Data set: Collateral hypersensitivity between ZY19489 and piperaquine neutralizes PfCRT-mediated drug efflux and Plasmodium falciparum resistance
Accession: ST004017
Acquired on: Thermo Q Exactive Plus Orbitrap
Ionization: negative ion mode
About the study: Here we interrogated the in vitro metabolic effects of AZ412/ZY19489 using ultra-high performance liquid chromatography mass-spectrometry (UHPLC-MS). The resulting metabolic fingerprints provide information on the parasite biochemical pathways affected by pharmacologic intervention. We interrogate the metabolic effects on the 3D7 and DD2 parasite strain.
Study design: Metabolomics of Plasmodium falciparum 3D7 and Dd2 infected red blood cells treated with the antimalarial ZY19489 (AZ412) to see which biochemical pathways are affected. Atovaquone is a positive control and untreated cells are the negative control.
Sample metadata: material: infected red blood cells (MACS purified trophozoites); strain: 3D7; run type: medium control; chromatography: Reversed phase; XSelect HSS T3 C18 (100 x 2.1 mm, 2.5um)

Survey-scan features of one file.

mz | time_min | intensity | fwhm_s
371.257 | 20.87 | 6.3e4 | 7
442.323 | 20.87 | 5.6e4 | 5
424.345 | 20.88 | 4.8e5 | 7
485.281 | 20.88 | 4.3e5 | 5
483.346 | 20.88 | 4.0e5 | 17
413.377 | 20.88 | 3.1e5 | 10
455.351 | 20.88 | 2.5e5 | 15
440.259 | 20.88 | 1.9e5 | 6
415.275 | 20.88 | 1.1e5 | 7
400.300 | 20.88 | 7.9e4 | 6
479.351 | 20.88 | 6.2e4 | 74
582.524 | 20.88 | 5.8e4 | 16
269.213 | 20.89 | 1.2e5 | 6
319.229 | 20.89 | 7.7e4 | 9
428.259 | 20.89 | 7.0e4 | 6
446.317 | 20.89 | 7.0e4 | 8
354.267 | 20.90 | 3.3e5 | 11
432.386 | 20.90 | 1.3e5 | 14
356.238 | 20.90 | 6.9e4 | 5
345.277 | 20.91 | 5.3e5 | 7
414.316 | 20.91 | 2.9e5 | 7
475.263 | 20.91 | 1.4e5 | 5
449.353 | 20.91 | 1.3e5 | 12
363.244 | 20.91 | 8.3e4 | 10
474.349 | 20.91 | 7.1e4 | 15
392.246 | 20.92 | 1.9e5 | 6
346.242 | 20.92 | 1.8e5 | 5
403.298 | 20.92 | 1.7e5 | 14
389.253 | 20.92 | 1.3e5 | 5
416.314 | 20.92 | 1.1e5 | 8
456.354 | 20.92 | 6.9e4 | 14
366.228 | 20.92 | 6.2e4 | 3
320.201 | 20.92 | 5.6e4 | 6
359.257 | 20.93 | 4.9e5 | 6
390.249 | 20.93 | 2.9e5 | 5
481.330 | 20.93 | 2.4e5 | 8
554.529 | 20.93 | 1.4e5 | 6
324.256 | 20.93 | 1.2e5 | 8
473.397 | 20.93 | 1.2e5 | 14
397.228 | 20.93 | 8.8e4 | 5
416.304 | 20.93 | 6.5e4 | 8
421.309 | 20.94 | 5.9e5 | 6
512.445 | 20.94 | 2.9e5 | 14
457.286 | 20.94 | 1.8e5 | 21
382.298 | 20.94 | 1.2e5 | 7
313.240 | 20.94 | 9.3e4 | 5
360.220 | 20.94 | 7.8e4 | 9
510.429 | 20.94 | 7.7e4 | 7
276.198 | 20.94 | 6.6e4 | 5
467.351 | 20.95 | 4.6e5 | 22
443.306 | 20.95 | 3.2e5 | 10
407.330 | 20.95 | 3.1e5 | 7
334.288 | 20.95 | 1.2e5 | 7
474.264 | 20.95 | 1.0e5 | 6
456.346 | 20.95 | 8.5e4 | 10
447.301 | 20.95 | 6.2e4 | 52
402.267 | 20.95 | 6.1e4 | 7
367.298 | 20.96 | 3.6e5 | 6
810.532 | 20.96 | 3.2e5 | 70
414.299 | 20.96 | 2.0e5 | 5
469.330 | 20.96 | 1.7e5 | 28
445.309 | 20.96 | 1.6e5 | 6
658.593 | 20.96 | 8.4e4 | 7
370.264 | 20.96 | 6.5e4 | 5
498.393 | 20.96 | 6.0e4 | 26
306.209 | 20.96 | 5.6e4 | 4
596.576 | 20.97 | 4.5e5 | 7
536.409 | 20.97 | 8.4e4 | 21
761.585 | 20.97 | 7.4e4 | 85
610.592 | 20.97 | 6.4e4 | 13
336.256 | 20.98 | 2.6e5 | 6
652.541 | 20.98 | 1.6e5 | 4
835.537 | 20.98 | 1.1e5 | 61
390.339 | 20.98 | 8.6e4 | 6
369.314 | 20.98 | 8.2e4 | 9
445.303 | 20.98 | 5.5e4 | 17
746.509 | 20.99 | 7.3e4 | 40
764.527 | 20.99 | 6.4e4 | 82
389.265 | 21.00 | 3.6e5 | 5
433.310 | 21.00 | 3.5e5 | 7
342.266 | 21.00 | 2.1e5 | 7
388.269 | 21.00 | 1.8e5 | 5
263.214 | 21.00 | 1.3e5 | 6
409.345 | 21.00 | 1.0e5 | 8
441.254 | 21.00 | 5.8e4 | 4
319.217 | 21.01 | 2.9e5 | 5
405.291 | 21.01 | 2.7e5 | 7
567.487 | 21.01 | 2.0e5 | 4
458.317 | 21.01 | 2.0e5 | 9
482.362 | 21.01 | 1.9e5 | 8
250.146 | 21.01 | 1.9e5 | 5
379.229 | 21.01 | 1.8e5 | 5
365.244 | 21.01 | 1.7e5 | 5
433.358 | 21.01 | 1.5e5 | 7
275.166 | 21.01 | 1.3e5 | 6
333.209 | 21.01 | 8.0e4 | 5
713.499 | 21.01 | 7.8e4 | 66
740.527 | 21.01 | 7.3e4 | 91
284.238 | 21.01 | 7.3e4 | 4
410.366 | 21.01 | 6.2e4 | 6
